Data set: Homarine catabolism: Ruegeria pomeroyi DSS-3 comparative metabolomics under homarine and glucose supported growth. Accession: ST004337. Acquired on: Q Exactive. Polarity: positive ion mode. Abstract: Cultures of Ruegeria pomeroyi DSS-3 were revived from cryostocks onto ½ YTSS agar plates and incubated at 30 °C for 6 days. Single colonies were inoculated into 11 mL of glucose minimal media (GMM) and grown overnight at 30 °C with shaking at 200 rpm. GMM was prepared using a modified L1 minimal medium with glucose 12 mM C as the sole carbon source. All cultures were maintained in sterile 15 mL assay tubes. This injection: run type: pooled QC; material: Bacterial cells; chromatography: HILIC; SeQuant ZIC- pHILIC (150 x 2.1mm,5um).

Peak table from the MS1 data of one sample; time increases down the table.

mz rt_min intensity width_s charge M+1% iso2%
60.0582 3.74 8.6e4 31 - - -
84.0580 3.74 2.7e4 31 - - -
141.0659 3.76 5.2e4 22 - - -
130.1592 3.78 1.4e5 5 - - -
356.8806 3.79 1.6e4 28 - - -
179.1261 3.81 1.6e4 116 - - -
252.1093 3.84 6.7e4 35 - - -
231.9855 3.86 2.7e4 18 - - -
151.0974 3.87 1.2e5 4 - - -
136.0871 3.87 9.6e4 6 - - -
154.0976 3.87 8.9e4 7 - - -
152.0820 3.87 6.8e4 5 - - -
170.0926 3.87 6.1e4 3 - - -
156.0770 3.87 6.0e4 5 - - -
128.0820 3.87 5.7e4 4 - - -
139.0979 3.87 5.4e4 4 - - -
153.0773 3.87 4.9e4 4 - - -
108.0561 3.87 4.4e4 8 - - -
195.0881 3.87 3.9e4 4 - - -
127.0617 3.87 3.6e4 4 - - -
150.1027 3.87 3.4e4 5 - - -
139.0616 3.87 3.0e4 5 - - -
131.0817 3.87 2.8e4 4 - - -
144.0768 3.87 2.7e4 10 - - -
139.0866 3.87 2.6e4 13 - - -
137.0711 3.87 2.4e4 10 - - -
116.0822 3.87 2.1e4 15 - - -
234.1340 3.87 1.6e4 9 - - -
154.0500 3.89 2.4e4 28 - - -
116.0709 3.90 4.6e4 41 - - -
133.0635 3.92 2.7e4 21 - - -
221.1367 3.94 1.6e4 10 - - -
160.0606 3.95 4.5e4 20 - - -
366.3730 3.95 1.9e4 43 - - -
102.0343 3.97 1.6e4 8 - - -
220.1697 4.00 1.7e4 105 - - -
259.1695 4.00 1.6e4 18 - - -
128.0820 4.02 1.3e5 5 - - -
125.0824 4.02 1.3e5 4 - - -
113.0713 4.02 1.3e5 4 - - -
114.0665 4.02 1.3e5 4 - - -
156.0769 4.02 1.2e5 5 - - -
136.0870 4.02 1.1e5 7 - - -
170.0926 4.02 1.0e5 6 - - -
127.0868 4.02 1.0e5 4 - - -
115.0869 4.02 9.3e4 5 - - -
87.0923 4.02 8.7e4 4 - - -
152.0820 4.02 8.7e4 5 - - -
126.1028 4.02 7.1e4 4 - - -
153.0772 4.02 6.6e4 4 - - -
149.0823 4.02 6.4e4 8 - - -
100.0510 4.02 6.3e4 4 - - -
130.0613 4.02 6.0e4 4 - - -
142.0612 4.02 6.0e4 4 - - -
103.0506 4.02 5.3e4 7 - - -
127.0738 4.02 4.6e4 12 - - -
99.0922 4.02 4.0e4 4 - - -
209.1023 4.02 3.8e4 14 - - -
176.1395 4.02 3.8e4 10 - - -
100.0875 4.02 3.8e4 4 - - -
156.1132 4.02 3.6e4 6 - - -
114.0553 4.02 3.4e4 8 - - -
117.1026 4.02 3.0e4 7 - - -
141.1024 4.02 2.4e4 8 - - -
72.0451 4.02 2.2e4 13 - - -
226.1289 4.02 2.1e4 6 - - -
153.1023 4.02 1.8e4 15 - - -
256.2636 4.05 5.2e4 223 - - -
276.1079 4.08 5.2e4 33 - - -
150.1126 4.09 4.4e4 10 - - -
230.2480 4.11 8.8e4 83 1 20 -
194.0675 4.11 6.4e4 26 - - -
150.0915 4.11 1.8e4 18 - - -
124.1034 4.11 1.7e4 115 - - -
161.1286 4.13 4.5e4 7 - - -
180.1212 4.14 5.5e4 10 - - -
163.0946 4.14 1.8e4 8 - - -
182.1345 4.17 1.8e4 8 - - -
133.0634 4.19 2.5e4 21 - - -
148.0950 4.21 2.0e4 33 - - -
475.2976 4.22 2.4e4 155 - - -
85.0767 4.24 1.4e5 4 - - -
103.0871 4.24 1.3e5 4 - - -
156.0769 4.24 1.3e5 7 - - -
100.0510 4.24 1.1e5 4 - - -
138.0663 4.24 1.0e5 4 - - -
115.0869 4.24 1.0e5 6 - - -
139.0974 4.24 1.0e5 4 - - -
144.0769 4.24 1.0e5 6 - - -
131.0817 4.24 1.0e5 7 - - -
153.0771 4.24 9.6e4 4 - - -
88.0511 4.24 9.5e4 4 - - -
149.0823 4.24 9.2e4 6 - - -
145.0973 4.24 9.0e4 4 - - -
125.0711 4.24 8.8e4 4 - - -
126.1028 4.24 7.5e4 4 - - -
130.0613 4.24 7.4e4 5 - - -
150.1026 4.24 6.3e4 5 - - -
108.0560 4.24 5.8e4 7 - - -
103.0507 4.24 5.6e4 5 - - -
141.0659 4.24 5.6e4 4 - - -
127.0616 4.24 5.4e4 4 - - -
143.0816 4.24 5.0e4 4 - - -
113.0462 4.24 4.9e4 4 - - -
150.0775 4.24 4.8e4 10 - - -
168.0769 4.24 4.6e4 9 - - -
85.0403 4.24 4.6e4 4 - - -
127.0504 4.24 4.6e4 5 - - -
89.0352 4.24 4.5e4 18 - - -
111.0669 4.24 4.5e4 5 - - -
132.0772 4.24 4.4e4 4 - - -
96.0562 4.24 4.4e4 6 - - -
195.0879 4.24 4.3e4 4 - - -
148.0870 4.24 4.2e4 10 - - -
159.0765 4.24 3.9e4 4 - - -
139.0866 4.24 3.8e4 3 - - -
69.0455 4.24 3.8e4 17 - - -
156.1133 4.24 3.4e4 3 - - -
135.0665 4.24 3.3e4 4 - - -
129.1025 4.24 3.1e4 6 - - -
105.0666 4.24 3.0e4 6 - - -
204.1238 4.24 2.9e4 7 - - -
118.0620 4.24 2.8e4 8 - - -
139.0504 4.25 2.8e4 26 - - -
122.5474 4.25 1.8e4 11 - - -
91.0297 4.32 1.1e5 82 - - -
114.5587 4.37 1.8e4 13 - - -
272.2584 4.37 1.6e4 52 - - -
142.1170 4.38 1.6e4 93 - - -
106.0867 4.40 1.0e5 39 - - -
60.0582 4.40 8.3e4 20 - - -
133.0636 4.51 2.4e4 43 - - -
350.3265 4.53 1.9e4 136 - - -
367.3320 4.53 1.7e4 79 - - -
147.9838 4.54 1.6e4 49 - - -
119.0832 4.56 2.3e4 13 - - -
140.9592 4.56 2.0e4 101 - - -
188.1283 4.57 1.9e4 68 - - -
121.0889 4.60 1.7e4 83 - - -
383.1533 4.64 1.4e5 42 - - -
356.8806 4.64 1.6e4 32 - - -
189.0734 4.65 1.6e4 113 - - -
405.1352 4.68 5.0e4 32 - - -
112.0622 4.68 4.7e4 18 - - -
86.0971 4.68 1.9e4 28 - - -
120.0559 4.68 1.9e4 15 - - -
82.0488 4.68 1.6e4 58 - - -
91.0297 4.70 1.1e5 31 - - -
80.0502 4.70 7.1e4 65 - - -
242.1582 4.72 1.6e4 106 - - -
322.9104 4.73 1.8e4 13 - - -
384.1566 4.75 2.7e4 25 - - -
170.1289 4.75 1.7e4 27 - - -
134.0966 4.76 2.6e4 153 - - -
106.0867 4.78 1.1e5 44 - - -
127.0729 4.78 6.7e4 57 - - -
186.2218 4.78 2.9e4 42 - - -
202.2167 4.78 1.9e4 22 - - -
220.1698 4.78 1.8e4 18 - - -
85.0767 4.79 1.3e5 4 - - -
60.0582 4.79 9.0e4 64 - - -
191.1644 4.79 1.6e4 10 - - -
258.2793 4.81 1.7e4 82 - - -
124.0413 4.81 1.6e4 8 - - -
272.2585 4.81 1.6e4 52 - - -
122.5474 4.84 1.9e4 52 - - -
227.2007 4.84 1.8e4 93 - - -
170.0598 4.84 1.8e4 22 - - -
159.0766 4.84 1.7e4 56 - - -
101.1079 4.86 1.6e4 15 - - -
269.1013 4.87 6.4e4 26 - - -
85.0515 4.87 2.3e4 35 - - -
538.1638 4.87 2.2e4 103 - - -
479.1923 4.89 1.9e4 29 - - -
452.3951 4.89 1.7e4 10 - - -
273.0894 4.90 7.7e4 25 - - -
152.0708 4.90 3.9e4 33 - - -
134.1178 4.90 2.6e4 23 - - -
117.1139 4.90 1.8e4 15 - - -
84.0644 4.92 1.3e5 62 - - -
69.0455 4.92 2.4e4 26 - - -
304.2847 4.92 2.1e4 141 - - -
108.9643 4.92 1.9e4 17 - - -
404.0323 4.94 2.2e4 16 - - -
257.1498 4.94 1.9e4 42 - - -
124.0413 4.94 1.7e4 8 - - -
319.0549 4.95 6.2e4 22 - - -
257.1133 4.95 2.1e4 30 - - -
277.9221 4.95 1.6e4 12 - - -
192.9447 4.97 3.0e4 15 - - -
123.9411 4.97 2.6e4 16 - - -
217.1590 4.97 2.0e4 36 - - -
148.9936 4.98 3.4e4 17 - - -
408.3685 4.98 1.7e4 12 - - -
148.0951 5.00 1.6e4 30 - - -
151.1231 5.01 1.8e4 74 - - -
186.1855 5.03 2.0e4 28 - - -
187.1443 5.06 1.7e4 125 - - -
154.0977 5.08 1.2e5 6 - - -
126.0665 5.08 1.2e5 4 - - -
